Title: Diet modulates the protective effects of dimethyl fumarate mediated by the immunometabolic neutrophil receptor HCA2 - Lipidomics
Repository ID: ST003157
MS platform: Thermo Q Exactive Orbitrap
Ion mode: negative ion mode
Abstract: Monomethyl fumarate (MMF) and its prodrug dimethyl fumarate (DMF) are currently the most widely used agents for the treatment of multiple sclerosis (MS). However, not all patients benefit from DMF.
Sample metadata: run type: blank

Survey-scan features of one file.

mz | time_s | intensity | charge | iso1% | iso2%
919.081 | 2058 | 2.5e4 | - | - | -
993.808 | 2058 | 2.4e4 | - | - | -
905.739 | 2058 | 1.7e4 | - | - | -
964.826 | 2059 | 2.2e4 | - | - | -
1192.757 | 2059 | 2.0e4 | - | - | -
991.810 | 2059 | 1.3e4 | - | - | -
915.802 | 2061 | 2.7e4 | - | - | -
924.788 | 2061 | 2.6e4 | - | - | -
846.585 | 2061 | 2.4e4 | - | - | -
697.401 | 2061 | 2.3e4 | - | - | -
725.854 | 2061 | 2.3e4 | - | - | -
1250.708 | 2061 | 2.2e4 | - | - | -
780.492 | 2061 | 2.1e4 | - | - | -
521.893 | 2061 | 2.0e4 | - | - | -
662.382 | 2061 | 1.8e4 | - | - | -
834.558 | 2061 | 1.7e4 | - | - | -
636.761 | 2061 | 1.7e4 | - | - | -
808.524 | 2061 | 1.6e4 | - | - | -
688.430 | 2061 | 1.6e4 | - | - | -
662.419 | 2062 | 2.8e4 | - | - | -
1210.992 | 2062 | 2.6e4 | - | - | -
729.513 | 2062 | 2.5e4 | - | - | -
983.792 | 2062 | 2.4e4 | - | - | -
691.453 | 2062 | 2.3e4 | - | - | -
933.827 | 2062 | 2.1e4 | - | - | -
1296.087 | 2062 | 2.1e4 | - | - | -
1112.741 | 2062 | 1.9e4 | - | - | -
956.711 | 2062 | 1.8e4 | - | - | -
568.773 | 2062 | 1.8e4 | - | - | -
668.843 | 2062 | 1.7e4 | - | - | -
692.447 | 2062 | 1.7e4 | - | - | -
857.821 | 2062 | 1.6e4 | - | - | -
562.900 | 2062 | 1.5e4 | - | - | -
911.680 | 2062 | 1.3e4 | - | - | -
1149.792 | 2063 | 2.6e4 | - | - | -
855.618 | 2063 | 2.6e4 | - | - | -
828.851 | 2063 | 2.2e4 | - | - | -
1361.175 | 2063 | 2.1e4 | - | - | -
1166.989 | 2063 | 1.9e4 | - | - | -
896.755 | 2063 | 1.8e4 | - | - | -
806.526 | 2065 | 2.3e4 | - | - | -
735.461 | 2065 | 2.3e4 | - | - | -
959.712 | 2065 | 2.3e4 | - | - | -
1105.815 | 2065 | 2.1e4 | - | - | -
809.720 | 2065 | 2.0e4 | - | - | -
760.780 | 2065 | 2.0e4 | - | - | -
1241.024 | 2065 | 1.9e4 | - | - | -
784.536 | 2065 | 1.9e4 | - | - | -
828.768 | 2065 | 1.8e4 | - | - | -
555.840 | 2065 | 1.7e4 | - | - | -
514.894 | 2065 | 1.7e4 | - | - | -
808.882 | 2065 | 1.7e4 | - | - | -
800.861 | 2065 | 1.5e4 | - | - | -
1070.797 | 2066 | 2.5e4 | - | - | -
772.885 | 2066 | 2.4e4 | - | - | -
1030.820 | 2066 | 2.0e4 | - | - | -
1005.827 | 2066 | 1.8e4 | - | - | -
785.834 | 2066 | 1.8e4 | - | - | -
674.886 | 2066 | 1.6e4 | - | - | -
740.894 | 2067 | 2.1e4 | - | - | -
916.630 | 2067 | 1.7e4 | - | - | -
770.865 | 2069 | 2.6e4 | - | - | -
639.858 | 2069 | 1.9e4 | - | - | -
720.827 | 2069 | 1.7e4 | - | - | -
582.789 | 2069 | 1.7e4 | - | - | -
1082.812 | 2070 | 2.8e4 | - | - | -
1138.783 | 2070 | 2.7e4 | - | - | -
1217.778 | 2070 | 2.5e4 | - | - | -
908.861 | 2070 | 2.3e4 | - | - | -
1268.057 | 2070 | 2.1e4 | - | - | -
1408.739 | 2070 | 1.8e4 | - | - | -
799.823 | 2070 | 1.8e4 | - | - | -
692.448 | 2073 | 1.5e4 | - | - | -
502.781 | 2074 | 2.7e4 | - | - | -
589.880 | 2074 | 2.7e4 | - | - | -
721.841 | 2074 | 2.6e4 | - | - | -
516.796 | 2074 | 2.4e4 | - | - | -
297.153 | 2074 | 2.4e4 | - | - | -
435.895 | 2074 | 2.3e4 | - | - | -
987.069 | 2074 | 2.0e4 | - | - | -
1109.029 | 2074 | 2.0e4 | - | - | -
639.837 | 2074 | 2.0e4 | - | - | -
632.926 | 2074 | 1.8e4 | - | - | -
905.739 | 2074 | 1.8e4 | - | - | -
821.499 | 2074 | 1.8e4 | - | - | -
634.118 | 2074 | 1.8e4 | - | - | -
851.093 | 2076 | 2.6e4 | - | - | -
330.964 | 2076 | 2.2e4 | - | - | -
1038.816 | 2076 | 1.9e4 | - | - | -
1212.995 | 2076 | 1.8e4 | - | - | -
838.081 | 2076 | 1.7e4 | - | - | -
379.157 | 2076 | 1.5e4 | - | - | -
448.910 | 2076 | 1.4e4 | - | - | -
763.492 | 2076 | 1.2e4 | - | - | -
856.801 | 2077 | 2.4e4 | - | - | -
500.853 | 2077 | 1.9e4 | - | - | -
635.845 | 2077 | 1.6e4 | - | - | -
992.775 | 2078 | 2.8e4 | - | - | -
1032.813 | 2078 | 2.4e4 | - | - | -
700.913 | 2078 | 1.4e4 | - | - | -
672.908 | 2080 | 2.4e4 | - | - | -
935.800 | 2080 | 2.3e4 | - | - | -
1095.818 | 2080 | 2.0e4 | - | - | -
704.897 | 2080 | 1.6e4 | - | - | -
649.859 | 2080 | 1.6e4 | - | - | -
971.831 | 2081 | 2.4e4 | - | - | -
788.813 | 2081 | 1.8e4 | - | - | -
855.835 | 2082 | 2.6e4 | - | - | -
964.826 | 2082 | 2.5e4 | - | - | -
1269.770 | 2083 | 2.4e4 | - | - | -
326.188 | 2083 | 2.3e4 | - | - | -
1037.826 | 2083 | 2.3e4 | - | - | -
674.887 | 2083 | 2.1e4 | - | - | -
938.709 | 2083 | 1.8e4 | - | - | -
311.202 | 2083 | 1.8e4 | - | - | -
840.873 | 2085 | 2.6e4 | - | - | -
1361.177 | 2085 | 1.9e4 | - | - | -
910.678 | 2085 | 1.8e4 | - | - | -
636.761 | 2085 | 1.7e4 | - | - | -
802.575 | 2085 | 1.4e4 | - | - | -
919.813 | 2086 | 2.5e4 | - | - | -
526.895 | 2086 | 2.3e4 | - | - | -
566.130 | 2086 | 2.2e4 | - | - | -
1218.786 | 2086 | 2.2e4 | - | - | -
1123.771 | 2086 | 2.1e4 | - | - | -
1476.719 | 2086 | 2.0e4 | - | - | -
1107.809 | 2086 | 2.0e4 | - | - | -
808.838 | 2086 | 1.9e4 | - | - | -
662.382 | 2086 | 1.9e4 | - | - | -
916.855 | 2086 | 1.8e4 | - | - | -
902.898 | 2086 | 1.6e4 | - | - | -
1108.896 | 2087 | 2.8e4 | - | - | -
1201.788 | 2087 | 2.6e4 | - | - | -
589.880 | 2087 | 2.6e4 | - | - | -
479.803 | 2087 | 2.5e4 | - | - | -
1296.805 | 2087 | 2.5e4 | - | - | -
959.712 | 2087 | 2.2e4 | - | - | -
1022.798 | 2087 | 2.2e4 | - | - | -
1215.804 | 2087 | 2.1e4 | - | - | -
697.401 | 2087 | 2.1e4 | - | - | -
783.106 | 2087 | 2.0e4 | - | - | -
1296.088 | 2087 | 2.0e4 | - | - | -
651.367 | 2087 | 2.0e4 | - | - | -
867.812 | 2087 | 2.0e4 | - | - | -
521.893 | 2087 | 1.9e4 | - | - | -
1194.996 | 2087 | 1.9e4 | - | - | -
418.041 | 2087 | 1.6e4 | - | - | -
747.516 | 2087 | 1.5e4 | - | - | -
923.824 | 2089 | 2.3e4 | - | - | -
1192.758 | 2089 | 2.0e4 | - | - | -
751.466 | 2089 | 1.7e4 | - | - | -
821.842 | 2090 | 2.2e4 | - | - | -
1030.820 | 2090 | 2.0e4 | - | - | -
379.157 | 2090 | 1.7e4 | - | - | -
991.810 | 2091 | 2.6e4 | - | - | -
1352.150 | 2091 | 1.9e4 | - | - | -
724.845 | 2091 | 1.8e4 | - | - | -
374.907 | 2091 | 1.7e4 | - | - | -
1138.785 | 2093 | 2.2e4 | - | - | -
976.849 | 2093 | 2.1e4 | - | - | -
740.850 | 2093 | 1.9e4 | - | - | -
808.524 | 2093 | 1.7e4 | - | - | -
889.830 | 2093 | 1.6e4 | - | - | -
720.859 | 2093 | 1.6e4 | - | - | -
1408.737 | 2094 | 2.4e4 | - | - | -
663.848 | 2094 | 2.3e4 | - | - | -
770.865 | 2094 | 2.0e4 | - | - | -
937.839 | 2094 | 1.6e4 | - | - | -
1240.025 | 2096 | 2.5e4 | - | - | -
652.838 | 2096 | 2.3e4 | - | - | -
788.814 | 2096 | 2.0e4 | - | - | -
1001.814 | 2096 | 2.0e4 | - | - | -
340.204 | 2096 | 1.4e4 | - | - | -
1274.759 | 2097 | 1.9e4 | - | - | -
987.798 | 2098 | 2.6e4 | - | - | -
639.341 | 2100 | 2.2e4 | - | - | -
873.620 | 2100 | 2.1e4 | - | - | -
935.799 | 2100 | 1.7e4 | - | - | -
628.892 | 2100 | 1.4e4 | - | - | -
507.876 | 2101 | 2.2e4 | - | - | -
662.383 | 2102 | 2.1e4 | - | - | -
911.680 | 2102 | 1.8e4 | - | - | -
905.740 | 2102 | 1.7e4 | - | - | -
1098.867 | 2103 | 1.9e4 | - | - | -
840.636 | 2103 | 1.6e4 | - | - | -
959.844 | 2105 | 2.7e4 | - | - | -
1379.176 | 2105 | 2.1e4 | - | - | -
1194.995 | 2105 | 1.7e4 | - | - | -
990.783 | 2106 | 2.3e4 | - | - | -
1201.789 | 2106 | 2.1e4 | 1 | 95 | -
1069.800 | 2106 | 1.7e4 | - | - | -
888.599 | 2107 | 2.7e4 | - | - | -
1305.113 | 2107 | 2.3e4 | - | - | -
789.830 | 2107 | 2.3e4 | - | - | -
1055.788 | 2107 | 2.2e4 | - | - | -
774.544 | 2107 | 2.0e4 | - | - | -
1223.029 | 2107 | 1.9e4 | - | - | -
1394.718 | 2107 | 1.9e4 | - | - | -
664.885 | 2107 | 1.7e4 | - | - | -
566.130 | 2107 | 1.7e4 | - | - | -
